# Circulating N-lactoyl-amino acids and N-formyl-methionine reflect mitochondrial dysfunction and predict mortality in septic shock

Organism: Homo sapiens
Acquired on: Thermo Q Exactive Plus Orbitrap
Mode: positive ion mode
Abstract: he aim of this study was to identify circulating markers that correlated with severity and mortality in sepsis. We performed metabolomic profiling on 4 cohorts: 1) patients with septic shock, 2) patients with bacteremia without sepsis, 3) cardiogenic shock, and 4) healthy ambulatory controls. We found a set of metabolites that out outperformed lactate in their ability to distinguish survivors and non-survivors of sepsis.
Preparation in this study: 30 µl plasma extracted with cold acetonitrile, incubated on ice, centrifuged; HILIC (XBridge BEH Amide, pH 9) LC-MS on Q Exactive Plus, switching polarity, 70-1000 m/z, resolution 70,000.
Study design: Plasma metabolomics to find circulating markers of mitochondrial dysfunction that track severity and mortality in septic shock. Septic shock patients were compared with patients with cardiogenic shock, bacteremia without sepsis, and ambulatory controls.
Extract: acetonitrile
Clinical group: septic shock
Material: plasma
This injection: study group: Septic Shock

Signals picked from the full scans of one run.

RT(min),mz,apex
2.08,314.149,1.0e5
2.08,258.065,7.4e4
2.08,208.154,5.9e4
2.08,628.538,5.2e4
2.08,342.243,4.8e4
2.10,251.175,9.5e5
2.10,153.066,8.1e5
2.10,334.186,1.5e5
2.10,113.071,9.5e4
2.10,345.283,9.5e4
2.10,258.218,8.4e4
2.10,199.108,5.4e4
2.10,79.021,5.1e4
2.10,424.123,4.8e4
2.10,289.248,4.5e4
2.12,250.094,8.3e4
2.12,215.128,5.2e4
2.14,261.065,2.2e5
2.14,244.191,2.0e5
2.14,75.055,1.7e5
2.14,227.128,1.3e5
2.14,376.096,1.3e5
2.14,262.165,1.1e5
2.14,254.085,9.0e4
2.14,312.888,8.6e4
2.14,190.131,7.6e4
2.14,248.149,7.2e4
2.14,116.985,6.8e4
2.14,298.188,6.7e4
2.14,508.791,6.1e4
2.14,263.143,5.9e4
2.14,152.071,5.2e4
2.16,375.217,2.8e5
2.16,159.076,2.6e5
2.16,234.134,1.3e5
2.16,230.102,1.3e5
2.16,167.070,1.1e5
2.16,333.144,1.0e5
2.16,310.890,8.6e4
2.16,188.103,7.1e4
2.16,230.085,6.7e4
2.16,506.793,6.5e4
2.16,257.138,5.6e4
2.16,251.143,5.4e4
2.16,256.264,5.1e4
2.16,239.128,4.6e4
2.18,377.157,7.0e5
2.18,400.233,4.9e5
2.18,194.066,3.2e5
2.18,357.206,2.6e5
2.18,99.044,1.4e5
2.18,98.060,1.4e5
2.18,156.077,1.2e5
2.18,123.047,9.7e4
2.18,302.215,9.7e4
2.18,126.055,9.4e4
2.18,200.128,9.2e4
2.18,279.175,9.1e4
2.18,114.987,8.3e4
2.18,352.068,7.3e4
2.18,179.143,7.3e4
2.18,243.134,6.7e4
2.18,550.386,6.1e4
2.18,302.096,5.9e4
2.18,209.117,5.4e4
2.18,592.470,5.3e4
2.18,249.148,4.9e4
2.18,213.112,4.8e4
2.18,327.195,4.5e4
2.20,384.079,1.2e6
2.20,393.227,1.1e6
2.20,113.035,8.6e5
2.20,95.024,6.2e5
2.20,189.127,6.2e5
2.20,104.071,6.0e5
2.20,568.340,5.6e5
2.20,393.131,4.5e5
2.20,658.287,3.1e5
2.20,297.185,2.6e5
2.20,340.248,2.1e5
2.20,392.091,2.1e5
2.20,339.195,2.0e5
2.20,150.055,1.9e5
2.20,167.074,1.9e5
2.20,496.378,1.7e5
2.20,321.185,1.5e5
2.20,499.348,1.5e5
2.20,543.129,1.4e5
2.20,486.089,1.4e5
2.20,166.086,1.3e5
2.20,451.280,1.2e5
2.20,343.267,1.2e5
2.20,366.264,1.0e5
2.20,462.202,1.0e5
2.20,508.340,9.7e4
2.20,309.185,9.7e4
2.20,780.456,9.0e4
2.20,274.119,8.0e4
2.20,194.104,8.0e4
2.20,101.035,7.4e4
